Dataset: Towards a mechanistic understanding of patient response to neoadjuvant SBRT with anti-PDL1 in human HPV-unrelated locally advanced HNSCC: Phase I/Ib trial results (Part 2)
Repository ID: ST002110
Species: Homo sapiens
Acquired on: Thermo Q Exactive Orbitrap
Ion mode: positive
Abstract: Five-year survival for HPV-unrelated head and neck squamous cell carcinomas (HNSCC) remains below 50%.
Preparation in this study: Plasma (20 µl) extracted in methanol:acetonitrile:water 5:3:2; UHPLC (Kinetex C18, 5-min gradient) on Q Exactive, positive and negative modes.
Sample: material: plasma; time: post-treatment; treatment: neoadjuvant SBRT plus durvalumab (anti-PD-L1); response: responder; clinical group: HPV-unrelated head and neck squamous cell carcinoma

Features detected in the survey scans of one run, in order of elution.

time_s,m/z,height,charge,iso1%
23,129.091,1.7e4,-,-
24,99.014,5.2e4,-,-
24,227.200,2.4e4,-,-
24,111.080,1.9e4,-,-
24,83.037,1.6e4,-,-
25,137.096,2.2e4,-,-
25,211.131,1.8e4,-,-
25,84.960,1.7e4,-,-
25,118.065,2.1e4,-,-
25,126.091,2.9e4,-,-
25,97.969,2.2e4,-,-
25,145.980,2.1e4,-,-
25,229.012,1.7e4,-,-
25,76.076,1.7e4,-,-
26,161.128,2.8e4,-,-
26,204.967,2.2e4,-,-
26,181.122,2.1e4,-,-
26,70.013,1.7e4,-,-
26,173.080,1.9e4,-,-
26,212.021,1.8e4,-,-
26,209.153,1.7e4,-,-
26,173.030,1.6e4,-,-
27,129.054,2.4e4,-,-
27,174.112,2.0e4,-,-
27,205.107,1.6e4,-,-
27,96.515,1.7e4,-,-
28,217.959,2.4e4,-,-
28,253.070,2.3e4,-,-
28,203.994,2.3e4,-,-
28,172.018,2.2e4,-,-
28,224.039,2.2e4,-,-
28,436.342,2.1e4,-,-
28,168.016,2.1e4,-,-
28,85.028,2.0e4,-,-
28,85.040,1.8e4,-,-
28,234.170,1.8e4,-,-
28,200.018,1.8e4,-,-
28,177.956,1.7e4,-,-
28,99.014,4.8e4,-,-
28,230.982,2.2e4,-,-
28,159.006,2.2e4,-,-
28,146.961,2.1e4,-,-
28,297.897,2.0e4,-,-
28,213.185,1.9e4,-,-
28,156.102,1.9e4,-,-
28,270.899,2.4e4,-,-
28,145.980,2.2e4,-,-
28,342.015,1.9e4,-,-
28,118.978,1.9e4,-,-
28,75.063,1.8e4,-,-
28,166.943,1.7e4,-,-
29,199.998,2.7e4,-,-
29,129.055,2.6e4,-,-
29,307.889,2.4e4,-,-
29,126.128,2.4e4,-,-
29,154.936,2.3e4,-,-
29,166.004,2.2e4,-,-
29,188.997,2.0e4,-,-
29,241.216,2.0e4,-,-
29,129.139,1.7e4,-,-
29,155.002,2.9e4,-,-
29,116.524,2.3e4,-,-
29,135.117,2.1e4,-,-
29,69.070,2.0e4,-,-
30,80.948,2.4e4,-,-
30,200.012,1.8e4,-,-
30,206.988,2.0e4,-,-
30,250.147,1.7e4,-,-
30,252.174,1.6e4,-,-
31,123.117,2.0e4,-,-
31,99.014,6.2e4,-,-
31,187.931,2.6e4,-,-
31,132.035,2.4e4,-,-
31,199.001,2.4e4,-,-
31,112.076,2.3e4,-,-
31,151.075,2.3e4,-,-
31,184.961,1.9e4,-,-
31,91.054,1.8e4,-,-
31,137.132,1.7e4,-,-
31,173.030,1.7e4,-,-
31,189.997,1.7e4,-,-
31,115.039,1.6e4,-,-
31,213.023,2.2e4,-,-
31,211.044,1.9e4,-,-
31,165.091,1.9e4,-,-
31,135.080,1.8e4,-,-
34,180.950,2.5e5,-,-
34,182.947,1.9e5,-,-
34,110.522,1.0e5,-,-
34,99.014,8.4e4,-,-
34,171.959,7.7e4,-,-
34,74.031,2.1e5,-,-
34,153.948,2.0e5,-,-
34,167.963,1.3e5,-,-
34,162.984,9.1e4,-,-
34,89.507,3.3e5,-,-
34,271.916,2.6e5,-,-
34,198.010,2.2e5,-,-
34,279.910,1.8e5,-,-
34,312.943,1.4e5,-,-
34,320.937,1.1e5,-,-
34,273.916,9.7e4,-,-
34,304.959,8.5e4,-,-
35,213.018,4.5e5,-,-
35,159.024,2.8e5,-,-
35,111.012,2.0e5,-,-
35,94.521,1.9e5,-,-
35,170.041,1.8e5,-,-
35,251.929,1.7e5,-,-
35,197.041,1.6e5,-,-
35,160.524,1.6e5,-,-
35,105.021,1.3e5,-,-
35,244.085,1.3e5,-,-
35,212.032,1.2e5,-,-
35,183.098,1.1e5,-,-
35,325.019,1.0e5,-,-
35,142.976,1.0e5,-,-
35,136.062,9.8e4,-,-
35,117.997,9.7e4,-,-
35,200.007,6.9e4,-,-
35,159.017,4.5e5,-,-
35,234.961,4.4e5,-,-
35,165.051,3.6e5,-,-
35,254.986,3.3e5,-,-
35,129.023,3.3e5,-,-
35,184.003,3.1e5,-,-
35,125.044,2.8e5,-,-
35,247.948,2.7e5,-,-
35,218.984,2.6e5,-,-
35,89.545,2.5e5,-,-
35,216.018,2.0e5,-,-
35,249.945,2.0e5,-,-
35,260.924,1.9e5,-,-
35,325.951,1.8e5,-,-
35,195.061,1.8e5,-,-
35,263.946,1.7e5,-,-
35,371.957,1.6e5,-,-
35,158.049,1.4e5,-,-
35,302.003,1.4e5,-,-
35,170.012,1.3e5,-,-
35,120.057,1.2e5,-,-
35,260.935,9.4e4,-,-
35,203.059,9.2e4,-,-
35,330.930,9.2e4,-,-
35,439.932,8.6e4,-,-
35,353.946,4.3e5,1,35
35,229.937,3.0e5,-,-
35,279.924,2.4e5,-,-
35,117.990,2.3e5,-,-
35,256.984,2.3e5,-,-
35,93.024,2.2e5,-,-
35,359.895,1.9e5,-,-
35,235.952,1.8e5,-,-
35,394.973,1.7e5,-,-
35,142.071,1.5e5,-,-
35,244.946,1.2e5,-,-
35,71.529,1.1e5,-,-
35,188.023,1.0e5,-,-
35,489.853,9.9e4,-,-
36,84.038,4.2e5,-,-
36,81.014,2.3e5,-,-
36,442.877,2.1e5,-,-
36,299.971,2.0e5,-,-
36,139.527,1.9e5,-,-
36,263.925,1.9e5,-,-
36,86.993,1.8e5,-,-
36,92.043,1.3e5,-,-
36,231.971,1.2e5,-,-
36,231.935,1.1e5,-,-
36,309.974,9.5e4,-,-
36,458.855,3.8e5,-,-
36,186.044,3.8e5,-,-
36,142.052,3.5e5,-,-
36,170.066,3.3e5,-,-
36,105.003,3.2e5,-,-
36,410.950,2.8e5,-,-
36,328.897,2.6e5,-,-
36,283.992,2.4e5,-,-
36,274.914,2.3e5,-,-
36,186.018,2.3e5,-,-
36,101.053,2.3e5,-,-
36,315.941,2.3e5,-,-
36,474.832,2.2e5,-,-
36,101.528,2.0e5,-,-
36,483.904,2.0e5,-,-
36,126.983,2.0e5,-,-
36,133.968,1.9e5,-,-
36,127.003,1.9e5,-,-
36,499.881,1.9e5,-,-
36,158.981,1.8e5,-,-
36,300.963,1.8e5,-,-
36,157.028,1.8e5,-,-
36,299.963,1.6e5,-,-
36,211.039,1.5e5,-,-
36,115.028,1.3e5,-,-
36,158.012,1.2e5,-,-
36,149.017,1.2e5,-,-
36,142.035,1.2e5,-,-
36,211.478,1.1e5,-,-
36,75.032,1.0e5,-,-
36,177.007,9.8e4,-,-
36,572.835,9.7e4,-,-
36,190.002,9.1e4,-,-
36,106.539,8.8e4,-,-
36,107.031,6.1e4,-,-
36,147.990,4.5e5,-,-
36,103.050,4.0e5,-,-
36,250.938,4.0e5,-,-
36,79.519,3.8e5,-,-
36,97.534,3.8e5,-,-
36,109.042,3.6e5,-,-
36,344.875,3.6e5,-,-
36,138.511,3.6e5,-,-
36,181.028,2.6e5,-,-
36,156.014,2.4e5,-,-
36,136.008,2.4e5,-,-
36,146.499,2.3e5,-,-
36,346.908,2.3e5,-,-
36,426.928,2.2e5,-,-
36,362.886,2.1e5,-,-
36,243.959,2.1e5,-,-
36,231.065,2.0e5,-,-
36,155.505,2.0e5,-,-
36,140.002,1.9e5,-,-
36,111.537,1.8e5,-,-
36,526.843,1.7e5,-,-
36,80.988,1.7e5,-,-
36,333.447,1.5e5,-,-
36,175.003,1.4e5,-,-
36,284.986,1.3e5,-,-
36,515.859,1.2e5,-,-
36,115.087,1.2e5,-,-
36,218.910,1.2e5,-,-
36,74.975,1.1e5,-,-
36,117.022,1.1e5,-,-
36,88.953,9.5e4,-,-
37,464.872,3.8e5,-,-
37,412.862,3.7e5,-,-
37,396.885,3.3e5,-,-
37,143.011,3.1e5,-,-
37,104.523,3.0e5,-,-
37,72.009,2.9e5,-,-
37,93.015,2.6e5,-,-
37,111.549,2.4e5,-,-
37,106.029,2.1e5,-,-
37,103.532,1.7e5,-,-
37,437.911,1.6e5,-,-
37,124.544,1.4e5,-,-
37,92.024,1.4e5,-,-
37,112.037,8.4e4,-,-
37,548.837,3.4e5,-,-
37,480.850,3.2e5,-,-
37,532.859,3.1e5,-,-
37,278.892,3.0e5,-,-
37,177.996,2.7e5,-,-
37,318.937,2.5e5,-,-
37,414.867,2.2e5,-,-
37,104.532,1.9e5,-,-
37,386.924,1.7e5,-,-
37,253.047,1.6e5,-,-
37,182.902,1.5e5,-,-
37,300.915,1.3e5,-,-
37,321.034,1.2e5,-,-
37,606.864,4.3e5,-,-
37,674.851,3.9e5,-,-
37,261.961,3.7e5,-,-
37,304.895,3.4e5,-,-
37,826.803,3.2e5,-,-
37,742.839,3.1e5,-,-
37,173.078,2.8e5,-,-
37,346.880,2.5e5,-,-
37,113.035,2.3e5,-,-
37,224.927,2.2e5,-,-
37,810.826,2.0e5,-,-
37,894.792,1.9e5,-,-
37,292.914,1.9e5,-,-
37,440.870,1.9e5,-,-
37,478.903,1.6e5,-,-
37,118.984,1.4e5,-,-
37,389.022,1.3e5,-,-
37,360.902,1.1e5,-,-
38,748.856,3.6e5,-,-
38,146.165,3.5e5,-,-
38,662.852,3.1e5,-,-
38,816.843,2.3e5,-,-
38,139.497,2.2e5,-,-
38,372.883,1.7e5,-,-
38,255.120,1.7e5,-,-
38,798.826,1.5e5,-,-
38,700.356,1.4e5,-,-
38,734.349,1.1e5,-,-
38,767.842,4.3e5,-,-
38,597.873,4.0e5,-,-
38,835.829,3.8e5,-,-
38,801.835,3.3e5,-,-
38,968.795,3.1e5,-,-
38,259.064,2.6e5,-,-
38,563.880,2.5e5,-,-
38,903.816,2.0e5,-,-
38,884.830,1.9e5,-,-
38,154.907,1.7e5,-,-
38,937.810,1.3e5,-,-
38,666.362,1.2e5,-,-
38,132.987,1.2e5,-,-
38,406.951,1.1e5,-,-
38,508.858,1.1e5,-,-
38,744.843,4.4e5,-,-
38,676.856,4.4e5,-,-
38,177.061,4.1e5,-,-
38,703.365,4.0e5,-,-
38,669.371,3.7e5,-,-
38,635.377,3.4e5,-,-
38,854.811,3.4e5,-,-
38,642.862,3.3e5,-,-
38,771.352,3.0e5,-,-
38,601.383,2.8e5,-,-
38,869.823,2.8e5,-,-
38,395.038,2.5e5,-,-
38,463.026,2.3e5,-,-
38,336.015,2.2e5,-,-
38,155.079,2.0e5,-,-
38,313.035,1.8e5,-,-
38,531.013,1.7e5,-,-
38,268.027,1.4e5,-,-
38,157.084,1.3e5,-,-
38,129.052,1.2e5,-,-
38,576.844,1.1e5,-,-
38,268.961,1.0e5,-,-
38,539.976,1.0e5,-,-
38,404.002,9.7e4,-,-
38,105.042,4.5e5,-,-
38,786.824,4.5e5,-,-
38,300.904,3.6e5,-,-
38,765.836,3.4e5,-,-
38,833.824,2.5e5,-,-
38,287.070,2.0e5,-,-
38,799.830,2.0e5,-,-
38,183.110,1.9e5,-,-
38,263.013,1.7e5,-,-
38,258.899,1.6e5,-,-
38,574.875,1.3e5,-,-
38,630.861,1.3e5,-,-
38,82.026,1.1e5,-,-
38,193.131,1.1e5,-,-
38,673.846,9.6e4,-,-
39,830.806,3.7e5,-,-
39,179.090,2.2e5,-,-
39,186.912,1.9e5,-,-
39,259.027,4.1e5,-,-
39,120.003,3.9e5,-,-
39,188.176,1.6e5,-,-
39,189.134,1.5e5,-,-
39,244.870,1.2e5,-,-
39,98.919,4.5e5,-,-
39,177.025,4.0e5,-,-
39,121.974,2.2e5,-,-
39,207.972,9.1e4,-,-
40,308.954,4.3e5,-,-
40,152.032,4.0e5,-,-
40,504.870,3.8e5,-,-
40,156.042,2.9e5,-,-
40,250.996,2.9e5,-,-
40,155.043,1.8e5,-,-
40,298.052,1.1e5,-,-
40,163.110,4.1e5,-,-
40,366.913,4.1e5,-,-
40,271.964,4.1e5,-,-
40,220.066,3.4e5,-,-
40,142.901,3.2e5,-,-
40,222.888,3.2e5,-,-
40,424.871,3.1e5,-,-
40,170.042,2.7e5,-,-
40,365.105,1.9e5,-,-
40,205.068,1.7e5,-,-
40,79.042,3.3e5,-,-
40,85.028,2.9e5,-,-
40,127.039,1.2e5,-,-
41,276.118,2.9e5,-,-
41,122.096,2.8e5,-,-
41,659.006,2.4e5,-,-
41,88.039,8.6e4,-,-
41,189.069,4.3e5,-,-
41,295.574,4.2e5,-,-
41,148.042,4.1e5,-,-
41,548.983,3.7e5,-,-
41,315.079,3.7e5,-,-
41,153.066,3.6e5,-,-
41,156.138,3.6e5,-,-
41,111.005,3.1e5,-,-
41,134.027,3.0e5,-,-
41,153.139,3.0e5,-,-
41,88.112,2.6e5,-,-
41,119.083,2.5e5,-,-
41,463.960,2.5e5,-,-
41,106.064,2.4e5,-,-
41,87.007,2.2e5,-,-
41,741.010,2.1e5,-,-
41,149.060,2.1e5,-,-
41,123.055,1.9e5,-,-
41,131.049,1.7e5,-,-
